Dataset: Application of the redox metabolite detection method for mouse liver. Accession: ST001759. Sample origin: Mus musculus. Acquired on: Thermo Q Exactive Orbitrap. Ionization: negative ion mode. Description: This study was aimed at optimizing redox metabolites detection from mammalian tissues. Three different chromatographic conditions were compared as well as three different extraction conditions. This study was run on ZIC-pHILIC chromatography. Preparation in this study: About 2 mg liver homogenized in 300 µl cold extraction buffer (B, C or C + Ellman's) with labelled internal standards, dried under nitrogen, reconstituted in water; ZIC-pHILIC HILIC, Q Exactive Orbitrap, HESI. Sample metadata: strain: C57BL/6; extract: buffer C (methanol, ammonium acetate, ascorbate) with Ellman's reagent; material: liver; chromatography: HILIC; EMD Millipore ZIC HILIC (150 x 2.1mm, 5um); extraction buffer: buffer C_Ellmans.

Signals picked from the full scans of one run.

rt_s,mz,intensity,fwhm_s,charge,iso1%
296,123.902,6.1e4,25,-,-
296,121.041,5.6e4,12,-,-
296,399.961,5.2e4,6,-,-
296,141.092,4.7e4,21,-,-
296,277.020,4.0e4,5,-,-
296,116.080,3.9e4,12,-,-
296,371.066,3.6e4,4,-,-
296,307.004,3.0e4,6,-,-
296,277.144,2.9e4,7,-,-
296,265.163,2.4e4,6,-,-
297,265.044,1.3e5,16,-,-
297,177.092,1.3e5,79,-,-
297,112.023,6.8e4,18,-,-
297,154.087,6.8e4,39,-,-
297,171.066,6.0e4,30,-,-
297,225.034,4.9e4,9,-,-
297,87.995,3.0e4,9,-,-
299,299.035,1.6e5,25,-,-
299,250.145,6.4e4,4,-,-
299,169.087,5.7e4,6,-,-
299,124.040,5.1e4,12,-,-
299,134.007,3.7e4,9,-,-
299,472.913,3.0e4,6,-,-
299,164.989,2.9e4,7,-,-
300,163.062,4.9e4,12,-,-
300,151.994,4.4e4,6,-,-
300,146.025,4.4e4,13,-,-
300,335.017,4.1e4,4,-,-
300,207.044,3.8e4,10,-,-
300,298.156,3.6e4,4,-,-
300,321.211,3.3e4,3,-,-
300,533.939,3.0e4,7,-,-
300,226.008,2.9e4,6,-,-
301,576.918,2.6e4,4,-,-
302,432.921,9.1e4,15,-,-
302,105.936,6.4e4,40,-,-
302,254.698,4.7e4,5,-,-
302,187.098,3.8e4,7,-,-
302,395.054,3.6e4,13,-,-
302,305.037,3.1e4,4,-,-
302,241.145,2.9e4,7,-,-
302,111.045,2.6e4,7,-,-
303,586.994,7.4e4,9,-,-
303,395.995,5.6e4,7,-,-
303,201.992,5.1e4,6,-,-
303,835.907,5.1e4,9,-,-
303,815.923,4.7e4,9,-,-
303,122.033,4.2e4,10,-,-
303,183.967,3.4e4,9,-,-
305,139.989,2.4e5,18,-,-
305,223.134,2.5e4,6,-,-
306,140.982,1.9e5,10,-,-
306,89.021,1.2e5,6,-,-
306,213.186,1.1e5,84,-,-
306,179.989,9.2e4,96,-,-
306,161.009,5.9e4,12,-,-
306,145.123,5.6e4,10,-,-
306,232.993,5.0e4,8,-,-
306,92.022,4.2e4,43,-,-
306,126.968,3.2e4,7,-,-
306,352.981,2.8e4,9,-,-
306,269.212,2.8e4,7,-,-
306,278.983,2.6e4,9,-,-
308,343.968,1.3e5,76,-,-
308,584.977,9.7e4,27,1,19
308,295.885,7.7e4,6,-,-
308,127.076,6.3e4,12,-,-
308,394.916,4.6e4,6,-,-
308,149.097,4.5e4,22,-,-
308,331.000,3.4e4,7,-,-
308,335.017,3.4e4,6,-,-
308,457.943,3.2e4,19,-,-
308,80.012,2.8e4,9,-,-
309,286.919,1.8e5,65,-,-
309,294.181,4.9e4,10,-,-
309,353.201,4.7e4,3,-,-
309,297.244,4.3e4,7,-,-
309,309.280,3.4e4,3,-,-
309,154.947,3.3e4,7,-,-
309,124.987,3.2e4,6,-,-
309,236.105,2.7e4,4,-,-
309,381.233,2.4e4,4,-,-
311,118.041,7.5e4,155,-,-
311,258.000,5.9e4,10,-,-
311,327.180,3.6e4,12,-,-
311,245.030,3.5e4,4,-,-
311,277.145,3.3e4,15,-,-
311,371.066,2.7e4,4,-,-
311,460.331,2.5e4,4,-,-
311,87.995,2.5e4,7,-,-
311,344.970,2.5e4,6,-,-
312,394.923,6.0e4,18,-,-
312,116.960,5.7e4,185,-,-
312,194.082,4.6e4,41,-,-
312,171.015,3.7e4,7,-,-
312,111.994,3.4e4,12,-,-
312,254.698,3.2e4,4,-,-
312,395.052,2.8e4,7,-,-
314,89.021,2.2e5,6,-,-
314,721.160,2.0e5,6,1,44
